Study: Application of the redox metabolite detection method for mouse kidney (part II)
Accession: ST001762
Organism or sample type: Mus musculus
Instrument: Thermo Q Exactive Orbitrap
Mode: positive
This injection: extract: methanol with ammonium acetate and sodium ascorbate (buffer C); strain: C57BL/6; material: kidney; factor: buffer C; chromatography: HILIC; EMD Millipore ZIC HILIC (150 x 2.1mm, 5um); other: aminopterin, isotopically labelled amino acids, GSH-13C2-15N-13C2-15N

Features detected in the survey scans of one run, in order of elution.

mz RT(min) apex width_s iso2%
81.393 1.88 3.3e5 13 -
87.511 1.88 3.3e5 14 -
87.286 1.88 3.1e5 16 -
149.023 1.91 1.1e6 19 -
660.471 1.91 9.9e5 12 -
616.445 1.91 9.1e5 13 -
824.577 1.91 8.9e5 16 -
754.538 1.91 6.6e5 14 -
84.507 1.91 5.5e5 23 -
692.558 1.91 5.4e5 20 -
872.561 1.91 5.3e5 12 -
797.587 1.91 5.1e5 19 -
558.403 1.91 4.8e5 10 -
789.551 1.91 4.5e5 20 -
84.619 1.91 4.1e5 23 -
796.513 1.91 3.1e5 14 -
902.536 1.91 3.1e5 13 -
89.952 1.91 2.9e5 16 -
342.300 1.91 2.9e5 9 -
468.389 1.91 2.7e5 12 -
572.418 1.93 1.1e6 10 -
720.554 1.93 1.0e6 20 -
772.582 1.93 1.0e6 14 -
81.617 1.93 8.2e5 33 -
870.548 1.93 7.9e5 14 -
675.543 1.93 5.8e5 14 -
77.949 1.93 5.5e5 19 -
84.620 1.93 5.1e5 26 -
81.730 1.93 5.1e5 33 -
358.201 1.93 4.9e5 10 -
702.469 1.93 4.7e5 12 -
87.398 1.93 4.3e5 26 -
81.728 1.93 4.2e5 28 -
514.377 1.93 3.5e5 7 -
717.524 1.93 2.1e5 14 -
764.613 1.95 8.8e5 38 -
356.279 1.95 8.7e5 12 -
678.469 1.95 6.9e5 13 -
77.950 1.95 6.7e5 23 -
295.226 1.95 6.4e5 12 -
340.284 1.95 6.0e5 10 -
632.392 1.95 5.0e5 10 -
330.263 1.95 4.4e5 7 -
704.413 1.95 4.3e5 10 -
603.292 1.95 3.5e5 12 -
408.310 1.95 3.4e5 14 -
293.211 1.95 3.2e5 9 -
279.231 1.95 2.7e5 7 -
636.423 1.98 8.3e5 17 -
246.152 1.98 7.9e5 9 -
648.423 1.98 7.8e5 14 -
313.143 1.98 6.0e5 13 -
237.196 1.98 6.0e5 68 -
662.403 1.98 5.6e5 12 -
358.295 1.98 5.4e5 9 -
690.434 1.98 5.3e5 14 -
159.117 1.98 4.0e5 7 -
676.455 1.98 4.0e5 13 -
422.290 1.98 3.6e5 16 -
570.283 1.98 3.1e5 10 -
638.330 1.98 3.1e5 7 -
601.334 2.00 1.1e6 22 -
361.273 2.00 9.9e5 14 -
582.376 2.00 8.7e5 16 -
692.412 2.00 7.2e5 17 -
456.405 2.00 7.1e5 13 -
546.283 2.00 6.6e5 12 -
596.334 2.00 6.4e5 13 -
638.402 2.00 6.4e5 12 -
748.612 2.00 5.5e5 19 -
609.395 2.00 5.3e5 13 -
345.274 2.00 5.1e5 10 -
554.287 2.00 5.1e5 10 -
78.285 2.00 4.8e5 35 -
664.456 2.00 3.9e5 17 -
660.424 2.00 3.6e5 12 -
363.289 2.00 2.7e5 9 -
744.444 2.00 2.6e5 9 -
352.212 2.00 2.2e5 9 -
620.392 2.03 1.0e6 16 -
303.173 2.03 8.7e5 9 -
621.303 2.03 8.4e5 13 -
716.449 2.03 6.3e5 16 -
645.303 2.03 4.4e5 9 -
232.136 2.03 4.4e5 7 -
721.557 2.03 4.3e5 13 -
822.629 2.03 4.0e5 17 -
734.459 2.03 3.7e5 7 -
555.291 2.03 3.5e5 9 -
596.356 2.05 1.1e6 16 -
472.342 2.05 9.9e5 13 -
785.651 2.05 9.9e5 45 -
550.387 2.05 9.7e5 12 -
678.432 2.05 8.1e5 13 -
510.391 2.05 7.2e5 20 -
664.418 2.05 6.8e5 10 -
634.407 2.05 6.7e5 17 -
650.402 2.05 6.3e5 17 -
474.358 2.05 4.3e5 7 -
624.387 2.05 3.9e5 12 -
78.062 2.05 3.0e5 16 -
652.381 2.08 7.6e5 6 -
446.326 2.08 7.4e5 16 -
721.592 2.08 7.3e5 33 -
506.360 2.08 7.1e5 7 -
548.371 2.08 6.5e5 13 -
694.427 2.08 4.6e5 10 -
113.060 2.10 1.1e6 7 -
236.149 2.10 8.1e5 7 -
464.313 2.10 6.8e5 10 -
315.137 2.10 6.7e5 6 -
466.329 2.10 6.6e5 13 -
277.100 2.10 6.5e5 6 -
272.131 2.10 6.4e5 9 -
732.607 2.10 4.5e5 12 -
613.351 2.12 1.0e6 13 -
542.323 2.12 1.0e6 16 -
478.329 2.12 5.3e5 7 -
572.334 2.12 4.2e5 16 -
399.358 2.12 3.7e5 9 -
438.298 2.15 1.0e6 19 -
540.366 2.15 8.2e5 16 -
374.210 2.15 7.0e5 6 -
814.625 2.15 5.9e5 25 -
386.326 2.15 3.6e5 7 -
152.026 2.17 7.7e5 16 -
246.170 2.17 5.2e5 7 -
254.075 2.17 5.2e5 10 -
442.353 2.20 1.1e6 19 -
116.062 2.20 9.1e5 13 -
440.337 2.20 6.9e5 19 -
444.368 2.20 6.1e5 20 -
91.769 2.20 3.1e5 20 -
371.326 2.22 1.1e6 15 -
151.031 2.22 9.5e5 18 -
468.309 2.22 8.7e5 15 -
240.194 2.22 8.2e5 9 -
382.295 2.22 8.2e5 13 -
78.286 2.22 6.7e5 38 -
239.995 2.22 6.4e5 16 -
391.284 2.22 4.8e5 222 -
519.326 2.24 1.0e6 16 -
163.031 2.24 9.2e5 20 -
128.062 2.24 8.5e5 20 -
165.046 2.24 7.9e5 15 -
216.195 2.24 6.0e5 9 -
129.070 2.24 4.8e5 22 -
166.041 2.24 4.2e5 13 -
189.046 2.27 9.8e5 13 -
534.295 2.27 8.0e5 19 -
414.321 2.27 6.7e5 16 -
432.280 2.27 5.7e5 6 -
731.606 2.29 8.3e5 41 -
165.010 2.29 6.2e5 19 -
342.264 2.29 6.1e5 13 -
146.117 2.29 5.5e5 7 -
796.612 2.29 4.9e5 15 -
222.068 2.32 1.1e6 22 -
206.073 2.32 8.4e5 16 -
190.089 2.32 6.9e5 10 -
225.081 2.34 1.1e6 10 -
447.160 2.34 6.7e5 6 -
238.200 2.34 5.9e5 10 -
512.334 2.34 5.4e5 7 -
237.196 2.34 4.7e5 32 -
89.842 2.34 2.6e5 13 -
298.274 2.37 7.7e5 19 -
267.116 2.37 7.6e5 12 -
787.666 2.37 5.5e5 34 -
227.078 2.37 5.5e5 9 -
132.102 2.37 3.6e5 6 -
84.620 2.37 2.5e5 19 -
304.248 2.39 7.8e5 9 -
152.128 2.39 7.7e5 9 -
725.557 2.39 7.4e5 16 -
384.274 2.39 7.3e5 10 -
388.306 2.39 7.2e5 9 -
241.179 2.39 5.1e5 6 -
315.264 2.42 8.3e5 10 -
295.084 2.42 6.4e5 6 -
275.196 2.42 4.4e5 6 -
149.023 2.42 3.7e5 19 -
233.095 2.44 8.8e5 6 -
302.232 2.44 8.7e5 6 -
300.201 2.44 7.0e5 7 -
386.290 2.44 6.9e5 9 -
270.088 2.44 5.5e5 13 -
742.535 2.44 4.2e5 41 -
221.153 2.44 4.0e5 9 -
732.609 2.44 3.4e5 21 -
214.180 2.44 3.1e5 18 -
219.174 2.44 3.1e5 47 -
304.175 2.44 3.1e5 34 -
194.085 2.44 2.9e5 15 -
90.066 2.44 2.0e5 13 -
181.079 2.46 1.1e6 15 -
235.099 2.46 1.1e6 10 -
248.131 2.46 9.4e5 4 -
273.090 2.46 9.2e5 6 -
356.109 2.46 8.9e5 7 -
360.274 2.46 7.8e5 6 -
655.181 2.46 6.7e5 7 -
231.170 2.46 6.1e5 7 -
454.066 2.46 5.8e5 9 -
440.090 2.46 5.0e5 6 -
237.096 2.46 4.5e5 7 -
252.123 2.46 4.1e5 7 -
212.128 2.46 3.6e5 16 -
770.561 2.46 3.5e5 7 -
242.083 2.46 2.8e5 22 -
418.143 2.49 9.5e5 10 -
620.167 2.49 7.6e5 44 -
210.149 2.49 5.9e5 23 -
149.107 2.49 5.4e5 9 -
386.136 2.49 4.6e5 15 -
265.110 2.49 4.6e5 12 -
815.694 2.49 4.4e5 31 -
300.217 2.49 4.4e5 7 -
399.158 2.49 4.3e5 7 -
207.039 2.49 3.9e5 12 -
196.097 2.49 3.8e5 4 -
759.634 2.49 3.5e5 22 -
174.058 2.49 3.3e5 13 -
399.132 2.49 3.2e5 12 -
158.096 2.49 2.1e5 16 -
427.741 2.51 8.8e5 13 -
287.060 2.51 6.0e5 15 -
240.066 2.51 5.9e5 18 -
420.751 2.51 5.4e5 19 -
210.032 2.51 3.7e5 21 -
211.070 2.51 2.8e5 19 -
244.082 2.51 2.3e5 19 -
205.041 2.54 8.4e5 16 -
177.046 2.54 7.4e5 15 -
815.575 2.54 3.8e5 49 -
774.542 2.54 2.9e5 30 -
434.749 2.54 2.6e5 21 -
286.201 2.54 2.0e5 13 -
90.066 2.54 1.7e5 12 -
212.149 2.56 6.4e5 15 -
332.243 2.56 5.3e5 10 -
128.107 2.56 5.0e5 16 -
211.180 2.56 4.1e5 46 -
241.075 2.56 3.8e5 18 -
243.097 2.56 3.0e5 19 -
221.140 2.56 2.5e5 7 -
224.041 2.56 2.1e5 15 -
209.073 2.59 1.1e6 16 -
197.054 2.59 7.7e5 12 -
428.214 2.59 5.4e5 9 -
221.128 2.59 5.1e5 21 -
325.131 2.59 1.9e5 15 -
204.123 2.59 1.6e5 13 -
340.394 2.59 1.4e5 18 -
814.688 2.61 8.7e5 51 -
240.180 2.61 7.6e5 16 -
88.076 2.61 5.1e5 24 -
228.096 2.61 4.7e5 15 -
844.525 2.61 3.2e5 38 -
138.994 2.61 2.9e5 18 -
369.428 2.61 2.5e5 182 -
213.069 2.61 2.4e5 7 -
220.103 2.61 2.3e5 9 -
247.074 2.61 2.0e5 16 -
153.028 2.61 1.8e5 13 -
146.060 2.61 1.7e5 12 -
186.112 2.64 4.9e5 19 -
254.075 2.64 4.4e5 24 -
219.095 2.64 4.2e5 19 -
187.126 2.64 3.5e5 26 -
274.201 2.64 3.4e5 10 -
356.279 2.64 3.3e5 209 -
172.115 2.64 3.0e5 210 -
473.272 2.64 2.9e5 21 -
155.107 2.64 2.2e5 19 -
84.620 2.64 2.1e5 25 -
236.222 2.64 2.1e5 144 -
210.196 2.64 1.9e5 61 -
244.091 2.66 6.8e5 18 -
504.210 2.66 6.2e5 18 -
236.122 2.66 3.3e5 27 -
613.234 2.66 3.1e5 7 -
829.554 2.66 3.0e5 38 -
750.540 2.66 3.0e5 9 -
813.547 2.66 2.5e5 24 -
227.102 2.66 2.3e5 12 -
153.091 2.66 2.3e5 10 -
796.614 2.66 2.2e5 12 -
719.574 2.66 2.1e5 13 -
774.599 2.66 1.9e5 13 -
105.070 2.66 1.8e5 12 -
267.079 2.66 1.7e5 12 -
790.613 2.66 1.3e5 16 -
221.025 2.69 5.1e5 12 -
190.053 2.69 3.5e5 16 -
77.038 2.69 1.8e5 12 -
221.200 2.71 4.3e5 12 -
726.560 2.71 2.6e5 47 -
225.081 2.71 2.1e5 10 -
581.364 2.71 2.0e5 18 -
361.366 2.71 1.9e5 47 -
242.138 2.71 1.4e5 24 -
828.551 2.73 5.1e5 60 -
167.081 2.73 3.4e5 13 -
298.346 2.73 2.9e5 32 -
193.097 2.73 2.3e5 9 -
202.107 2.73 2.3e5 34 -
399.250 2.73 2.2e5 32 -
313.143 2.73 1.9e5 76 -
248.168 2.73 1.9e5 21 -
241.093 2.73 1.6e5 19 -
314.233 2.73 1.4e5 10 -
251.094 2.76 3.6e5 15 -
345.111 2.76 2.2e5 19 -
759.636 2.76 2.1e5 32 -
746.569 2.76 2.1e5 18 -
845.528 2.76 1.8e5 25 -
239.138 2.78 8.9e5 37 -
171.102 2.78 6.1e5 22 -
221.036 2.78 4.1e5 16 -
193.042 2.78 3.8e5 21 -
428.242 2.78 3.6e5 24 -
872.769 2.78 3.4e5 37 -
403.135 2.78 2.8e5 19 -
356.127 2.78 2.7e5 24 -
772.526 2.78 2.6e5 37 -
202.053 2.78 1.6e5 16 -
164.037 2.81 3.6e5 18 -
270.098 2.81 2.5e5 21 -
846.753 2.81 2.1e5 78 -
357.279 2.81 2.0e5 19 -
899.788 2.81 1.8e5 25 -
251.185 2.81 1.7e5 6 -
217.154 2.81 1.7e5 12 -
791.541 2.81 1.6e5 13 -
370.295 2.81 1.4e5 10 -
128.071 2.81 1.3e5 15 -
404.128 2.83 4.1e5 16 -
160.097 2.83 3.6e5 18 -
219.195 2.83 3.5e5 22 -
163.133 2.83 2.6e5 46 -
849.772 2.83 2.1e5 41 -
452.108 2.83 1.8e5 21 -
455.754 2.83 1.6e5 13 -
188.092 2.83 1.5e5 18 -
281.105 2.83 1.4e5 13 -
242.084 2.83 1.1e5 12 -
196.154 2.86 8.4e5 13 -
412.321 2.86 6.4e5 31 -
258.070 2.86 5.1e5 25 -
136.021 2.86 2.2e5 89 -
141.091 2.86 1.7e5 13 -
816.701 2.86 1.5e5 27 -
295.168 2.88 7.5e5 19 -
250.110 2.88 4.1e5 21 -
215.084 2.88 3.6e5 19 -
223.092 2.88 1.8e5 18 -
235.169 2.88 1.5e5 53 -
822.753 2.88 1.5e5 7 -
89.060 2.91 3.8e5 15 -
236.128 2.91 2.7e5 19 -
545.461 2.91 2.6e5 25 -
270.315 2.91 2.4e5 28 -
263.106 2.91 1.9e5 21 -
133.086 2.91 1.7e5 18 -
621.169 2.91 1.4e5 37 -
320.243 2.91 1.1e5 15 -
397.152 2.93 3.1e5 21 -
205.086 2.93 2.5e5 27 -
110.024 2.93 2.0e5 19 -
316.139 2.93 1.9e5 13 -
198.113 2.93 1.7e5 31 -
489.398 2.93 1.4e5 22 -
158.081 2.96 2.9e5 18 -
100.076 2.96 2.4e5 37 -
262.110 2.96 1.9e5 27 -
402.112 2.96 1.9e5 24 -
263.069 2.96 1.5e5 13 -
228.048 2.96 1.2e5 15 -
187.053 2.98 9.9e5 18 -
204.069 2.98 5.1e5 27 -
167.107 2.98 2.4e5 25 -
144.102 2.98 2.4e5 32 -
233.059 2.98 2.4e5 16 -
330.227 2.98 2.4e5 43 -
216.087 2.98 2.2e5 13 -
247.107 2.98 2.2e5 19 -
207.159 2.98 1.9e5 24 -
200.164 2.98 1.9e5 19 -
331.205 2.98 1.7e5 13 -
214.180 2.98 1.4e5 154 -
392.287 2.98 1.4e5 16 -
186.149 2.98 1.3e5 35 -
820.525 2.98 1.3e5 12 -
773.529 2.98 1.3e5 10 -
297.058 2.98 1.2e5 16 -
105.033 3.01 4.0e5 15 -
192.069 3.01 2.8e5 18 -
901.804 3.01 2.4e5 108 -
257.077 3.01 2.2e5 25 -
